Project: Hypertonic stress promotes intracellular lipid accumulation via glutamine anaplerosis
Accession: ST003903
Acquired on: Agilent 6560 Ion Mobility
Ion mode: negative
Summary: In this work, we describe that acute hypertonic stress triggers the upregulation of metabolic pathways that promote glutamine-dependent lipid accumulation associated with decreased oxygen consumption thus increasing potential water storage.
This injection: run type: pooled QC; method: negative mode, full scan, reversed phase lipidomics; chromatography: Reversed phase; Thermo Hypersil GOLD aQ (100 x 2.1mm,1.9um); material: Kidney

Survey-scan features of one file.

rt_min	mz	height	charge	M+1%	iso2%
14.43	829.644	5.4e5	1	53	16
14.43	855.660	5.2e5	1	54	16
14.43	742.574	3.8e4	1	46	-
14.47	796.586	2.8e5	1	52	17
14.47	926.610	3.5e4	1	59	-
14.47	814.561	3.4e4	-	-	-
14.49	733.705	3.5e4	1	48	-
14.51	842.628	4.2e5	1	54	-
14.51	884.638	1.5e5	1	55	19
14.51	868.643	1.2e5	1	52	-
14.54	1219.804	1.0e5	1	68	28
14.54	313.078	8.3e4	1	30	19
14.54	165.041	6.2e4	-	-	-
14.54	1173.798	3.1e4	1	67	30
14.56	1193.788	1.1e5	1	66	30
14.56	239.060	9.2e4	1	21	13
14.56	758.571	8.1e4	1	43	16
14.56	1147.783	3.8e4	1	63	26
14.56	802.562	2.9e4	-	-	-
14.61	1516.168	3.0e4	1	95	56
14.61	784.588	2.9e4	1	49	-
14.62	728.561	1.9e6	1	44	-
14.62	768.588	2.7e4	1	50	-
14.67	890.639	1.1e5	1	55	30
14.67	749.703	5.6e4	1	56	17
14.67	822.574	3.7e4	1	52	-
14.69	754.576	9.6e5	1	48	-
14.69	1466.910	6.3e5	1	86	40
14.69	165.019	3.5e4	-	-	-
14.71	638.574	5.6e5	1	44	10
14.71	690.605	4.2e5	1	49	12
14.71	704.560	6.2e4	1	43	19
14.72	664.589	4.3e5	1	47	11
14.76	730.576	1.2e6	1	42	12
14.76	798.565	4.9e4	1	44	19
14.76	745.707	4.6e4	1	56	-
14.77	747.718	2.8e4	1	48	-
14.79	756.591	6.9e5	1	47	13
14.79	848.620	4.8e4	1	48	-
14.81	789.608	1.7e5	-	-	-
